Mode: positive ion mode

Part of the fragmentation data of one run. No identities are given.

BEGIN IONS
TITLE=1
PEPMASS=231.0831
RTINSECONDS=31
81.068 5
95.044 10
122.040 6
123.041 5
125.058 6
144.020 4
149.087 4
150.061 6
153.053 5
154.074 5
157.965 5
160.038 5
168.076 5
169.062 5
172.004 4
173.078 5
188.120 8
189.034 4
191.016 7
195.062 11
197.153 4
202.106 7
207.008 7
213.082 7
213.987 4
215.089 5
231.082 100
END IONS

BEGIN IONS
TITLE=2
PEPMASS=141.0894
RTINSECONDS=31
79.014 5
81.025 5
81.067 6
84.016 6
86.057 5
91.052 4
95.085 4
96.081 5
97.028 4
97.063 100
98.061 4
100.015 5
111.046 4
113.055 4
113.958 4
115.999 4
121.049 6
122.027 4
123.042 4
123.076 4
124.033 4
128.010 4
141.090 56
END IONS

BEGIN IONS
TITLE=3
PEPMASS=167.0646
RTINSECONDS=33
83.010 3
84.958 3
92.045 2
93.069 3
98.977 3
103.053 6
107.043 5
109.064 2
119.069 3
120.079 100
121.082 17
122.102 2
123.081 3
124.026 4
125.062 2
125.992 3
135.041 9
137.053 2
139.006 2
141.014 2
149.059 2
149.096 3
150.056 5
152.043 3
167.068 40
END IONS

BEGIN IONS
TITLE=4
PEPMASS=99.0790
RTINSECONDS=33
80.972 41
81.068 95
99.078 100
END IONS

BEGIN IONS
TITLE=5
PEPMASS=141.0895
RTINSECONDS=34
80.941 3
81.068 4
84.957 3
85.067 7
95.045 7
97.063 100
98.983 4
99.079 5
107.997 4
109.062 4
113.059 3
113.095 7
114.123 3
115.025 3
115.078 4
122.022 3
123.079 3
124.038 7
127.074 4
127.940 3
128.024 4
131.972 4
141.091 26
END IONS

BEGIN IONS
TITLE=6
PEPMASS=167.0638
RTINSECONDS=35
84.954 10
105.038 11
108.043 6
111.040 6
120.078 40
125.013 5
125.094 6
125.985 5
131.046 12
139.075 6
140.042 10
141.012 6
141.052 6
143.994 7
149.057 17
151.048 11
152.056 6
156.041 6
167.066 100
END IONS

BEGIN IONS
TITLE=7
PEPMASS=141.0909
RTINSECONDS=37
78.029 5
83.082 6
94.008 6
94.028 4
95.071 4
97.062 100
99.045 4
99.076 6
100.014 7
100.046 5
105.067 4
109.063 5
112.955 5
112.972 4
113.960 7
114.059 5
117.094 4
122.022 10
123.044 6
123.079 5
124.036 15
124.074 4
127.071 6
131.973 6
141.088 65
END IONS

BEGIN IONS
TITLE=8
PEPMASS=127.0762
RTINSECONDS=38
74.974 7
79.051 7
81.065 7
85.025 18
85.062 18
99.077 25
109.026 9
109.063 23
110.022 8
115.008 5
127.074 100
END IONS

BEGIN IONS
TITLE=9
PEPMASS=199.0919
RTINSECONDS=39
84.053 5
87.043 6
88.923 5
91.053 8
97.027 7
98.977 6
99.043 8
100.900 5
111.077 10
113.994 8
123.031 5
124.073 10
127.036 6
128.954 7
135.080 7
139.080 6
140.045 8
141.040 5
151.039 5
152.042 6
155.069 8
157.090 8
163.071 10
169.014 10
171.102 12
181.070 7
181.097 6
199.093 100
END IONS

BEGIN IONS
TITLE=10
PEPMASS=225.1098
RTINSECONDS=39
103.037 9
108.041 8
111.082 11
120.056 7
122.096 8
127.074 9
132.044 9
141.956 5
145.052 7
150.060 6
158.082 7
162.096 9
164.071 6
164.109 8
169.014 8
175.044 6
179.083 9
179.143 7
180.037 8
182.152 6
184.027 7
191.142 6
195.068 5
196.079 7
206.074 9
206.115 7
207.101 13
225.110 100
END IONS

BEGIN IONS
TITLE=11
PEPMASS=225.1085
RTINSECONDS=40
97.062 6
119.045 6
122.095 12
124.025 5
125.093 4
136.928 8
145.016 5
154.942 4
162.039 4
162.087 4
166.957 5
167.067 9
189.127 4
191.108 4
198.070 7
206.077 17
207.066 5
208.058 6
209.153 8
214.001 6
225.109 100
END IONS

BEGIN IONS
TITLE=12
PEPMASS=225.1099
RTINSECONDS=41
81.031 5
101.057 5
110.065 6
111.969 4
132.063 5
137.063 7
141.021 7
145.135 5
146.058 5
149.089 6
153.090 6
154.933 6
157.085 4
162.102 5
164.038 4
179.066 6
179.113 5
181.072 6
186.089 5
190.970 5
201.044 5
206.081 11
206.110 5
207.066 11
209.043 6
214.069 7
215.077 7
225.109 100
END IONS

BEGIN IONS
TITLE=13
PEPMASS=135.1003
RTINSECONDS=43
89.058 64
90.060 6
117.091 6
126.088 13
135.101 100
END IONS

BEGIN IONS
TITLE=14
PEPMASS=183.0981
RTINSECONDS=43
81.070 8
85.025 9
93.066 7
94.064 10
97.964 10
100.025 7
111.041 7
113.078 7
118.918 8
123.043 7
123.078 7
125.059 10
126.101 10
127.073 6
134.071 8
136.930 8
137.069 7
137.100 9
140.962 8
141.958 19
164.988 8
165.045 8
165.065 10
165.097 11
167.031 8
167.078 9
180.026 7
183.098 100
END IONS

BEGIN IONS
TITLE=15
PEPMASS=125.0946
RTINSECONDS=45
83.047 18
84.954 7
91.052 13
97.060 6
97.090 8
98.063 6
107.082 14
119.028 9
125.094 100
END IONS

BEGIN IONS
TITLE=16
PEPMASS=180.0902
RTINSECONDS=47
100.036 11
106.052 6
109.037 18
118.041 20
123.042 11
123.079 10
125.089 12
127.005 9
127.048 6
133.102 8
135.118 10
136.934 7
137.083 6
142.068 12
145.014 8
146.052 6
147.042 7
157.033 11
162.088 19
163.059 11
166.032 10
167.082 13
170.076 10
171.084 100
173.052 6
176.068 7
180.092 29
END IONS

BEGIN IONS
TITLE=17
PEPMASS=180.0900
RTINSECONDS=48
91.031 7
107.084 6
109.034 6
119.018 5
139.076 6
143.063 3
143.103 8
144.060 5
147.029 3
149.060 3
152.061 4
154.999 3
157.088 5
162.079 22
163.075 4
164.072 5
171.085 100
180.089 39
END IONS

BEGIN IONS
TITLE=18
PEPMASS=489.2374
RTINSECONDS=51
153.999 8
169.016 29
177.103 8
180.091 10
181.064 9
182.056 8
184.045 9
187.032 20
199.060 8
213.049 8
245.067 13
275.081 9
279.114 11
297.023 11
305.095 8
309.215 11
311.125 8
328.070 8
329.090 8
329.126 100
330.134 17
331.148 23
356.077 9
371.157 8
374.176 8
406.159 9
457.994 8
489.233 10
END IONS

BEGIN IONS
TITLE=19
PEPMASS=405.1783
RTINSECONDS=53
135.117 10
137.093 9
141.024 15
143.104 8
162.051 9
170.118 10
181.052 48
188.055 11
188.076 9
189.131 13
195.057 10
199.066 40
200.074 11
203.134 11
217.074 39
219.073 9
225.117 9
227.075 20
241.146 24
244.064 21
245.071 100
246.079 17
249.153 10
263.080 52
303.083 10
333.081 11
357.150 8
359.181 40
END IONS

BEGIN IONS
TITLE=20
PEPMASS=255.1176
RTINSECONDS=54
89.057 22
90.068 5
124.991 4
129.052 4
133.082 18
143.104 8
151.093 3
151.981 3
153.009 4
167.072 5
174.064 3
174.091 4
175.084 3
177.113 10
180.089 3
181.076 4
187.078 5
189.096 4
196.059 7
201.042 5
213.035 4
214.952 3
215.002 5
215.036 4
216.051 4
228.041 3
233.043 5
239.148 100
END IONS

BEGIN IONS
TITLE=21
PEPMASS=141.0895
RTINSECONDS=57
83.045 4
84.086 4
85.027 4
85.061 5
90.946 3
95.084 9
97.063 100
98.060 4
99.032 6
99.085 4
100.033 5
100.081 5
101.061 6
105.070 5
107.085 4
109.037 7
113.078 7
113.098 7
116.963 5
117.037 5
118.045 12
123.044 4
123.080 14
125.060 5
125.098 10
127.046 6
129.023 4
141.091 74
END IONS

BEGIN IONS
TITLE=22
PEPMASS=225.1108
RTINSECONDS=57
95.081 9
109.098 8
114.092 8
124.003 4
137.106 9
139.077 5
150.058 6
151.077 8
154.941 5
158.081 6
164.036 9
164.059 5
167.068 8
177.029 6
182.065 9
189.136 8
190.051 7
199.063 5
201.028 5
205.900 6
207.086 9
225.109 100
END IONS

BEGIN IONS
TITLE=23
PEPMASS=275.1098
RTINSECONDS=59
97.060 8
111.076 5
112.087 4
116.068 5
118.051 5
129.053 5
138.024 7
141.089 7
157.024 7
159.030 6
159.050 6
176.073 5
176.121 5
177.091 4
183.912 5
188.934 5
195.086 8
205.083 5
215.094 9
217.099 12
218.079 6
229.104 6
233.137 7
237.902 6
251.081 5
254.008 4
259.115 10
275.109 100
END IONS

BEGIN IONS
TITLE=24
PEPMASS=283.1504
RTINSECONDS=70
83.047 8
115.074 13
127.066 9
135.043 12
141.057 9
149.053 10
160.033 9
181.013 8
185.897 10
193.057 16
195.074 10
197.012 8
199.063 7
199.091 8
203.050 9
207.071 12
212.067 10
219.122 8
221.096 8
223.078 18
242.968 10
249.113 7
250.865 12
252.119 9
265.102 11
271.070 11
281.127 11
283.152 100
END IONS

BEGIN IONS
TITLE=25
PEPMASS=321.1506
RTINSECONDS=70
84.049 8
85.012 7
117.034 9
123.114 8
125.033 9
127.002 7
153.095 10
165.095 6
171.137 10
172.955 6
177.008 14
185.071 9
186.014 10
187.062 7
192.074 8
195.031 6
234.054 7
239.031 9
260.156 6
263.027 6
264.167 8
291.052 7
301.117 6
303.005 7
303.141 51
306.324 7
319.144 8
321.152 100
END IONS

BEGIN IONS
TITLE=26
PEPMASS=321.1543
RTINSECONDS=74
81.065 6
107.096 9
137.035 11
146.050 7
151.112 7
160.133 7
162.962 7
168.984 6
170.060 6
184.013 7
189.072 8
193.084 6
203.084 6
204.031 6
211.072 7
221.078 8
238.092 6
260.125 6
261.061 8
261.131 5
280.169 7
303.139 71
303.198 11
304.148 12
319.131 26
321.150 100
END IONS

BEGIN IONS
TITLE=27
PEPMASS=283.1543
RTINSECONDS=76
87.041 7
89.059 11
91.040 6
113.023 6
125.049 12
133.029 15
133.076 9
145.098 11
148.120 11
152.951 8
161.056 9
170.053 7
175.035 8
182.969 7
193.057 8
196.063 7
203.176 8
211.010 10
223.091 6
224.099 12
227.083 7
231.049 7
249.113 7
255.067 8
261.068 13
264.136 12
267.167 7
283.151 100
END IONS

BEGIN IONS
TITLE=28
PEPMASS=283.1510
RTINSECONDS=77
79.051 8
107.057 6
121.082 6
125.086 6
133.073 6
134.081 11
138.079 8
139.042 25
139.080 10
142.095 10
158.038 8
159.079 11
183.102 11
197.011 10
199.055 8
200.023 10
205.085 8
208.090 9
220.132 7
221.112 9
227.061 12
232.105 9
236.124 8
239.062 7
264.112 7
265.099 10
267.040 7
283.150 100
END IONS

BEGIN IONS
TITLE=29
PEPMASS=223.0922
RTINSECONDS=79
80.991 1
91.051 1
98.973 1
99.029 1
114.053 2
122.031 1
126.055 1
130.967 1
131.005 1
137.039 1
139.040 1
141.085 1
153.020 1
157.087 1
162.924 1
163.074 1
165.049 1
166.113 1
181.122 1
189.127 1
200.972 1
204.912 1
205.104 1
205.124 1
206.098 1
207.091 2
207.142 1
223.094 100
END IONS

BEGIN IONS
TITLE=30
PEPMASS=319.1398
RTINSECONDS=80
100.085 6
116.070 5
124.123 8
135.017 10
139.039 5
145.084 5
151.069 6
155.030 7
158.973 5
158.995 6
159.082 6
163.025 6
169.046 8
171.077 9
174.054 6
175.093 7
183.108 5
185.077 6
208.057 5
216.119 11
233.029 6
244.139 6
253.066 8
261.123 12
303.142 30
304.151 6
317.214 5
319.136 100
END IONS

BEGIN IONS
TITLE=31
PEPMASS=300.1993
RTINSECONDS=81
89.058 23
91.050 7
103.043 7
124.034 6
133.082 39
140.003 7
151.111 8
174.107 7
177.117 22
189.056 8
189.087 6
192.074 8
195.126 14
198.038 9
204.067 8
213.098 9
215.062 12
221.115 13
227.177 8
237.053 6
247.134 8
251.023 7
259.077 10
282.169 9
283.175 100
283.209 11
284.176 25
300.201 8
END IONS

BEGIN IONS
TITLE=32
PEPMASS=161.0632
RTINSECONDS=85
99.082 8
107.063 7
126.041 5
127.072 8
129.038 9
132.079 12
138.044 9
145.083 4
147.064 5
148.061 7
150.034 6
161.065 100
END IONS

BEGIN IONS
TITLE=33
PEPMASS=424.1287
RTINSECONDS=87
100.948 4
123.043 26
135.041 5
139.038 61
147.043 10
151.073 4
161.061 4
165.053 10
166.054 7
179.066 7
180.069 4
185.038 4
195.041 4
207.069 10
211.114 5
223.092 100
224.097 8
225.072 13
225.109 30
226.111 10
227.089 7
261.137 4
265.173 5
291.087 90
292.089 9
310.097 4
333.170 4
422.226 4
END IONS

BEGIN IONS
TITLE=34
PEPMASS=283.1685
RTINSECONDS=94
86.968 7
87.042 6
89.033 7
89.057 100
90.058 11
91.075 8
123.070 8
128.061 8
133.084 90
134.097 6
137.057 5
145.017 5
150.121 5
166.121 8
177.107 27
178.117 9
183.103 10
193.099 7
195.123 11
221.045 7
234.091 7
239.151 8
247.107 5
250.009 6
264.117 5
265.167 5
267.027 6
281.137 7
END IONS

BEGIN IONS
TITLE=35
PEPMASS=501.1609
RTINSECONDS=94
110.060 8
137.054 13
139.040 8
155.007 8
192.039 9
219.022 12
224.111 10
225.111 13
231.064 8
231.132 9
243.041 11
245.107 10
261.040 9
265.110 10
267.118 8
267.163 8
283.156 16
284.127 9
291.071 11
291.105 15
299.142 8
300.148 12
304.137 9
341.129 10
367.088 14
396.037 9
465.151 8
501.158 100
END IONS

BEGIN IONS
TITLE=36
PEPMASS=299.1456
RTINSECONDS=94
89.057 15
109.061 4
114.091 6
116.067 6
126.051 4
133.084 47
136.076 8
151.096 7
152.046 5
167.035 10
171.078 4
177.107 8
178.116 7
195.124 9
197.038 6
219.093 6
259.101 6
263.064 6
268.120 4
279.122 6
281.131 4
281.153 5
281.236 6
283.174 100
293.105 6
297.093 8
297.144 8
299.144 40
END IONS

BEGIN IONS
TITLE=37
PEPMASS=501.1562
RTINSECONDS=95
123.041 15
155.047 8
173.984 11
175.039 8
189.156 10
190.121 10
197.125 10
205.058 12
230.084 8
241.146 8
243.117 8
257.124 14
264.065 9
280.127 11
283.116 14
291.093 8
295.116 8
297.064 10
297.097 14
297.132 10
299.147 13
313.123 8
317.091 9
317.131 8
338.178 9
340.113 11
357.100 9
501.162 100
END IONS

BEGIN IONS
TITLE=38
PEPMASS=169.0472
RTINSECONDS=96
81.034 1
81.068 1
93.031 1
94.035 1
95.055 1
109.026 6
109.064 1
110.034 2
110.069 1
111.006 4
111.042 4
112.012 1
118.917 1
123.116 2
125.074 1
126.004 1
126.030 11
130.977 1
137.066 1
141.054 33
142.057 1
148.048 1
150.090 1
151.033 2
151.074 4
155.046 1
161.092 1
169.048 100
END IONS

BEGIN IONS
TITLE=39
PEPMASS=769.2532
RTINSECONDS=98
101.888 9
123.039 23
137.056 7
139.038 10
156.063 9
165.044 7
179.074 7
185.078 19
194.059 8
197.076 7
223.027 9
253.087 9
291.050 10
291.087 100
293.067 7
303.093 9
323.114 9
337.090 8
344.047 7
348.141 10
389.080 7
389.159 8
500.591 8
501.177 7
502.159 7
535.111 12
567.127 9
622.151 8
END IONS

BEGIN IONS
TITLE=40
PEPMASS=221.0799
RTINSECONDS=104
81.066 11
82.069 6
122.023 8
127.038 7
131.078 6
137.035 7
158.024 10
167.108 6
178.983 7
185.047 8
185.081 11
187.056 10
197.091 6
205.984 8
209.053 9
209.962 7
210.092 9
221.077 100
END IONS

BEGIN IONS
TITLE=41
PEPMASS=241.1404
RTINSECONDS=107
83.048 10
85.026 10
99.042 8
123.077 6
125.055 10
126.051 7
127.035 6
133.103 7
141.090 13
144.087 6
151.003 6
157.094 8
165.053 10
165.107 7
167.074 7
171.056 8
181.049 9
203.075 10
206.056 10
209.082 6
212.083 6
218.072 13
219.061 9
223.072 11
224.137 9
225.046 6
233.091 9
241.139 100
END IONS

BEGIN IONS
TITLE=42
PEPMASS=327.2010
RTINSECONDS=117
81.032 8
89.056 43
133.085 100
151.097 13
153.062 13
172.040 7
176.983 9
177.110 36
185.079 12
188.035 9
195.127 11
207.126 9
232.063 11
239.074 9
239.149 11
255.027 7
259.063 11
260.054 8
265.081 7
268.075 14
268.097 8
277.070 8
280.160 9
283.175 16
309.165 13
325.127 10
325.159 28
327.205 79
END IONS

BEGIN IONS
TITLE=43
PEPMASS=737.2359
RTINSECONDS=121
133.049 5
153.057 5
185.082 22
186.077 4
210.996 5
219.025 5
227.089 5
259.065 15
262.166 6
274.067 6
287.042 4
317.128 7
347.119 4
351.104 20
353.114 4
385.084 4
386.085 4
403.086 7
406.109 6
427.095 7
498.066 5
498.146 100
499.148 18
500.137 5
501.157 10
517.127 20
518.116 6
737.233 4
END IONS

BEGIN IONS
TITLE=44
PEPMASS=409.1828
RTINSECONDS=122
163.024 2
174.087 3
177.096 3
183.031 3
205.036 2
209.079 10
217.071 2
223.097 6
227.058 2
227.081 2
233.074 2
243.051 2
251.079 2
251.145 3
258.114 2
267.107 4
278.159 3
309.126 2
335.148 2
341.094 2
365.145 15
366.160 3
372.042 2
381.195 2
407.148 2
407.189 2
407.222 2
409.183 100
END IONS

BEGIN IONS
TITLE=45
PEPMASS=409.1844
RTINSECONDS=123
91.055 2
138.054 2
151.074 2
174.072 2
183.025 2
195.109 2
205.090 2
209.079 5
217.069 2
223.095 4
233.072 4
234.084 4
241.136 3
251.098 3
259.103 3
261.157 3
276.146 4
277.145 2
283.213 2
285.710 2
329.088 2
347.115 2
365.093 2
365.150 27
366.154 3
391.195 5
407.186 8
409.185 100
END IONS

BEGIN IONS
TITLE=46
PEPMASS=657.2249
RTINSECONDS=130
131.079 4
149.094 10
151.077 8
156.011 41
167.099 5
207.140 7
247.184 4
257.122 4
269.123 6
271.033 100
272.034 13
273.025 9
283.150 4
287.174 5
315.226 4
323.197 5
337.201 5
372.028 4
385.179 6
395.125 5
403.253 4
409.180 13
484.058 4
534.325 5
540.643 4
543.623 4
628.554 5
652.059 4
END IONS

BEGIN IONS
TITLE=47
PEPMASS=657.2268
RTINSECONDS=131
127.076 2
131.076 3
139.049 2
156.009 26
157.015 4
158.004 4
207.140 2
259.073 2
271.032 100
272.034 11
273.032 6
275.158 2
283.154 3
316.174 2
339.709 2
353.186 2
357.180 3
385.224 4
387.219 3
395.200 5
406.188 4
424.143 3
533.834 2
564.851 2
622.028 3
623.964 2
627.929 2
657.236 2
END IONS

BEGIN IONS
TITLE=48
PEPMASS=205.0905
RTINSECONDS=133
95.083 3
103.069 3
105.067 2
107.046 3
109.101 2
123.078 13
126.044 2
130.075 3
139.003 2
139.048 5
145.010 3
147.088 3
148.052 2
149.067 4
153.088 4
161.063 13
163.030 3
163.067 3
163.110 2
169.115 4
171.031 2
183.074 19
187.096 4
189.023 2
189.129 2
190.051 3
205.089 100
END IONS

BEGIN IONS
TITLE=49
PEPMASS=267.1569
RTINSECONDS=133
89.033 5
97.057 4
107.046 4
123.077 5
125.093 5
129.067 5
149.090 4
156.009 6
161.096 8
177.039 4
182.094 5
184.083 6
185.111 5
208.106 4
209.117 9
213.127 7
215.063 8
223.032 4
224.052 4
231.064 5
239.132 5
248.142 4
249.115 23
250.118 8
251.081 6
251.123 4
263.061 4
267.158 100
END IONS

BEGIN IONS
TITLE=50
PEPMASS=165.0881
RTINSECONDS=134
84.955 4
93.019 7
105.070 5
109.043 5
109.062 6
119.083 9
120.079 7
121.097 14
123.115 4
124.013 5
137.045 4
137.094 5
142.996 4
146.933 6
147.114 8
152.083 7
153.073 7
159.027 6
161.004 6
165.087 100
END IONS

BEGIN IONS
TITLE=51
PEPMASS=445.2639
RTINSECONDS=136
89.056 50
101.059 15
108.057 13
133.084 78
145.084 45
151.092 16
151.108 11
158.053 14
163.095 12
177.112 56
189.107 13
195.103 11
211.109 14
221.147 18
233.123 11
247.129 17
251.150 11
265.141 23
267.086 12
267.160 24
270.107 10
283.111 11
283.168 31
287.135 15
325.134 10
353.109 11
357.205 12
445.265 100
END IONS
